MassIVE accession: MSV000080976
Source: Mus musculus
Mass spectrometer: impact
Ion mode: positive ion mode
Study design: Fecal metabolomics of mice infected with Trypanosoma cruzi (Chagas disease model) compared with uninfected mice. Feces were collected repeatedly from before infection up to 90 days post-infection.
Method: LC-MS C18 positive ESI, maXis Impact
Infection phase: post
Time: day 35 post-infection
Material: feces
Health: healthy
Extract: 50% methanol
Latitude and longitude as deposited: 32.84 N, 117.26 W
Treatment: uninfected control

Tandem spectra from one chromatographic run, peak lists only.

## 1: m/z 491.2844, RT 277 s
{"peaks": [[86.101, 32], [116.076, 30], [120.086, 38], [180.105, 44], [204.068, 40], [233.168, 65], [261.162, 22], [349.169, 18], [351.185, 57], [367.130, 78], [368.140, 46], [369.145, 47], [369.198, 52], [419.264, 726], [420.267, 166], [421.262, 23], [489.321, 39], [491.284, 999]]}

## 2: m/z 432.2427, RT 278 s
{"peaks": [[95.091, 188], [109.106, 257], [118.091, 249], [137.064, 295], [147.120, 170], [159.121, 148], [160.049, 215], [162.116, 252], [165.095, 147], [216.111, 148], [228.051, 999], [229.059, 842], [240.108, 242], [291.200, 184], [308.152, 170], [413.304, 200], [414.229, 231], [432.240, 196]]}

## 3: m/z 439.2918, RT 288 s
{"peaks": [[59.055, 85], [85.034, 428], [103.079, 161], [121.105, 104], [123.048, 626], [131.075, 999], [137.065, 180], [144.107, 85], [147.121, 85], [163.080, 100], [249.188, 205], [277.185, 594], [278.187, 99], [311.145, 90], [379.213, 98], [382.322, 165], [400.331, 106], [439.288, 217]]}

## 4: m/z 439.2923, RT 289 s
{"peaks": [[85.034, 194], [103.080, 251], [123.048, 412], [131.074, 999], [132.080, 107], [133.105, 79], [137.063, 435], [147.120, 92], [249.186, 84], [250.150, 86], [277.185, 293], [308.070, 108], [351.094, 99], [379.214, 95], [382.319, 136], [400.331, 86], [437.215, 109], [439.292, 89]]}

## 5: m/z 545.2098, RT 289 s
{"peaks": [[116.073, 173], [120.084, 166], [229.158, 154], [251.180, 212], [252.180, 133], [267.174, 152], [355.267, 446], [397.312, 214], [411.220, 201], [411.293, 291], [412.291, 121], [429.235, 151], [429.300, 999], [430.305, 413], [447.241, 196], [527.202, 342], [543.295, 275], [545.203, 133]]}

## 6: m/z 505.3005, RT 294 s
{"peaks": [[120.086, 20], [130.090, 15], [147.121, 18], [161.136, 14], [173.134, 12], [355.266, 47], [356.270, 15], [373.275, 16], [375.229, 17], [433.280, 599], [434.285, 144], [435.281, 15], [447.301, 25], [448.302, 13], [502.280, 14], [503.312, 42], [505.300, 999]]}

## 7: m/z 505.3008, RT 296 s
{"peaks": [[107.091, 24], [109.104, 20], [121.105, 21], [145.106, 14], [149.102, 22], [166.090, 15], [167.078, 16], [175.119, 16], [247.175, 14], [355.265, 36], [375.236, 13], [433.279, 316], [434.284, 89], [447.289, 71], [502.316, 18], [503.298, 66], [503.331, 56], [505.301, 999]]}

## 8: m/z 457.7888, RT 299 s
{"peaks": [[131.074, 59], [145.105, 48], [147.120, 47], [149.100, 158], [159.122, 49], [161.138, 43], [173.138, 42], [228.052, 44], [351.182, 36], [355.266, 113], [387.242, 47], [389.253, 999], [390.254, 57], [429.233, 40], [431.266, 52], [445.210, 38], [447.243, 94], [448.245, 40]]}

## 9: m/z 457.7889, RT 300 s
{"peaks": [[109.106, 50], [133.106, 42], [147.120, 57], [149.100, 119], [159.122, 61], [173.137, 51], [189.126, 49], [333.177, 60], [351.184, 52], [355.267, 80], [387.239, 68], [389.253, 999], [390.255, 110], [427.198, 53], [429.228, 44], [431.264, 83], [447.243, 74], [455.247, 75]]}

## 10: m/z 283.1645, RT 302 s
{"peaks": [[95.090, 107], [105.074, 152], [119.090, 105], [147.121, 117], [159.121, 175], [161.137, 118], [177.015, 137], [178.103, 94], [187.110, 163], [191.111, 127], [196.115, 131], [200.118, 185], [206.119, 380], [215.124, 684], [224.129, 999], [233.134, 253], [235.003, 368], [269.110, 128]]}

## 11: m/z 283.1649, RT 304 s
{"peaks": [[81.075, 107], [105.074, 132], [131.090, 117], [147.121, 161], [159.121, 268], [175.031, 116], [177.017, 194], [187.110, 177], [193.044, 126], [197.111, 157], [200.118, 186], [206.119, 367], [215.123, 688], [223.121, 116], [224.128, 999], [233.132, 222], [235.003, 464], [269.107, 119]]}

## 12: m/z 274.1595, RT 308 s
{"peaks": [[79.059, 164], [81.076, 207], [93.075, 171], [95.090, 203], [107.089, 252], [119.090, 194], [133.106, 178], [145.106, 215], [147.122, 229], [159.122, 194], [161.136, 164], [183.090, 162], [200.121, 153], [206.118, 400], [215.124, 730], [224.129, 999], [233.132, 281], [234.956, 209]]}

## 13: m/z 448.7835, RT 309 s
{"peaks": [[124.080, 82], [133.106, 62], [135.121, 79], [140.112, 84], [147.121, 87], [149.136, 55], [159.121, 122], [161.137, 61], [337.254, 68], [355.264, 271], [356.268, 76], [373.276, 62], [411.222, 61], [429.232, 299], [430.235, 79], [445.229, 82], [446.277, 101], [447.243, 999]]}

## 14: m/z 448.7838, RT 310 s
{"peaks": [[124.081, 201], [133.107, 77], [135.121, 96], [140.111, 151], [145.104, 70], [147.121, 73], [159.120, 151], [161.137, 99], [253.195, 95], [337.258, 70], [355.264, 266], [356.269, 77], [411.221, 93], [429.232, 335], [430.233, 74], [445.229, 89], [446.269, 131], [447.243, 999]]}

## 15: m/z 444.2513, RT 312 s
{"peaks": [[94.070, 83], [122.065, 211], [124.080, 142], [135.121, 95], [138.096, 999], [140.112, 120], [159.122, 123], [161.137, 85], [207.154, 198], [235.150, 142], [251.180, 566], [252.183, 97], [253.198, 129], [279.176, 86], [336.197, 142], [429.233, 81], [442.217, 87], [444.255, 199]]}

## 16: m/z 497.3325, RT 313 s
{"peaks": [[103.081, 169], [131.075, 529], [147.120, 128], [149.100, 999], [150.103, 115], [159.120, 104], [175.152, 104], [189.130, 403], [203.148, 119], [331.086, 134], [333.153, 112], [337.257, 157], [351.172, 186], [383.298, 150], [464.285, 169], [465.283, 114], [466.259, 141], [495.276, 123]]}

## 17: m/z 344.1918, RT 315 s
{"peaks": [[81.076, 29], [93.076, 30], [95.091, 64], [111.031, 31], [139.026, 122], [155.147, 106], [187.041, 40], [212.151, 26], [222.189, 353], [223.178, 62], [238.164, 44], [239.150, 999], [240.152, 149], [240.201, 88], [241.145, 43], [258.156, 42], [284.171, 39], [344.189, 55]]}

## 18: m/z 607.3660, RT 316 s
{"peaks": [[124.042, 22], [166.091, 29], [180.107, 27], [467.247, 55], [468.209, 21], [485.261, 165], [486.257, 42], [487.272, 38], [510.264, 24], [535.347, 124], [536.353, 45], [565.222, 49], [571.319, 26], [583.235, 28], [589.339, 26], [605.327, 30], [605.380, 37], [607.367, 999]]}

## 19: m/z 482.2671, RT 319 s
{"peaks": [[86.101, 41], [126.027, 40], [158.102, 76], [160.080, 40], [162.117, 62], [169.139, 31], [176.112, 184], [188.148, 107], [241.157, 71], [245.166, 42], [289.194, 151], [290.196, 45], [317.183, 186], [318.186, 33], [335.193, 999], [336.196, 128], [353.203, 681], [354.206, 93]]}

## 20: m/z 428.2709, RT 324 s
{"peaks": [[107.091, 56], [119.090, 50], [133.106, 66], [145.106, 89], [147.121, 63], [159.121, 101], [161.137, 64], [199.153, 58], [213.169, 87], [227.183, 46], [241.200, 45], [245.156, 77], [254.208, 49], [337.255, 56], [355.266, 999], [356.270, 201], [373.276, 113], [411.224, 97]]}

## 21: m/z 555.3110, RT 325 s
{"peaks": [[85.034, 172], [119.091, 50], [122.032, 54], [130.091, 143], [131.076, 78], [133.106, 74], [144.107, 85], [183.070, 65], [189.169, 93], [203.184, 63], [269.226, 53], [274.114, 70], [277.093, 47], [333.207, 192], [334.216, 61], [454.303, 57], [455.316, 117], [555.311, 999]]}

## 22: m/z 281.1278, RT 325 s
{"peaks": [[67.059, 72], [81.077, 89], [91.060, 80], [95.090, 126], [107.090, 74], [133.108, 73], [145.106, 58], [149.102, 95], [151.081, 58], [177.016, 280], [188.084, 63], [193.975, 136], [223.119, 94], [224.128, 83], [232.126, 61], [235.003, 999], [236.005, 64], [237.000, 76]]}

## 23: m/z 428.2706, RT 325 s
{"peaks": [[119.091, 81], [121.106, 98], [132.016, 78], [133.107, 88], [135.123, 98], [145.106, 76], [147.122, 95], [159.122, 121], [161.136, 96], [199.153, 90], [213.168, 153], [227.185, 85], [245.158, 85], [316.159, 101], [355.265, 999], [356.269, 227], [373.278, 114], [411.223, 80]]}

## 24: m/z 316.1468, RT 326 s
{"peaks": [[120.086, 77], [121.092, 68], [124.081, 197], [134.101, 41], [138.097, 94], [162.097, 41], [178.060, 43], [180.106, 999], [181.109, 142], [196.067, 66], [204.036, 125], [206.054, 43], [214.078, 56], [222.047, 302], [224.061, 55], [240.058, 462], [242.074, 68], [258.069, 162]]}

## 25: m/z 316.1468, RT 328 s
{"peaks": [[120.085, 91], [121.094, 50], [124.080, 176], [138.095, 89], [166.089, 59], [178.057, 59], [180.106, 999], [181.110, 71], [196.069, 66], [204.036, 101], [206.054, 43], [214.079, 90], [222.048, 245], [224.063, 83], [240.057, 431], [241.062, 46], [242.074, 88], [258.068, 126]]}

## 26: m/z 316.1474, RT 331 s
{"peaks": [[120.085, 65], [121.094, 58], [124.080, 156], [138.096, 99], [166.091, 47], [178.059, 53], [180.106, 999], [181.110, 101], [196.068, 90], [204.038, 112], [206.053, 49], [214.080, 70], [222.047, 206], [224.062, 77], [240.058, 388], [241.062, 41], [242.072, 88], [258.069, 168]]}

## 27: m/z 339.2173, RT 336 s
{"peaks": [[124.079, 94], [136.115, 49], [138.095, 81], [180.106, 999], [181.109, 142], [182.066, 48], [204.038, 82], [206.053, 88], [222.047, 150], [224.063, 174], [228.052, 398], [240.058, 320], [242.073, 121], [258.069, 127], [264.019, 46], [282.030, 75], [329.121, 71], [339.215, 108]]}

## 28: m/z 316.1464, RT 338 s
{"peaks": [[95.090, 91], [107.090, 92], [120.088, 95], [121.095, 123], [124.079, 174], [138.096, 110], [145.104, 74], [147.121, 77], [180.106, 999], [181.108, 165], [196.071, 82], [204.040, 137], [222.045, 126], [224.060, 137], [240.058, 331], [241.060, 85], [242.074, 179], [258.067, 208]]}

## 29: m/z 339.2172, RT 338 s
{"peaks": [[95.090, 59], [124.080, 90], [138.097, 52], [165.022, 176], [180.106, 999], [181.107, 125], [183.031, 57], [196.070, 58], [204.036, 102], [206.051, 61], [222.048, 139], [224.065, 150], [228.052, 310], [240.057, 280], [242.073, 139], [258.068, 103], [282.032, 59], [339.216, 129]]}

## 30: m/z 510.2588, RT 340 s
{"peaks": [[161.137, 78], [180.106, 270], [197.138, 73], [300.121, 105], [303.168, 71], [331.083, 118], [347.131, 107], [365.140, 136], [367.202, 119], [413.207, 356], [413.268, 91], [414.207, 89], [431.247, 79], [445.230, 73], [465.260, 100], [507.299, 96], [508.302, 101], [510.261, 999]]}
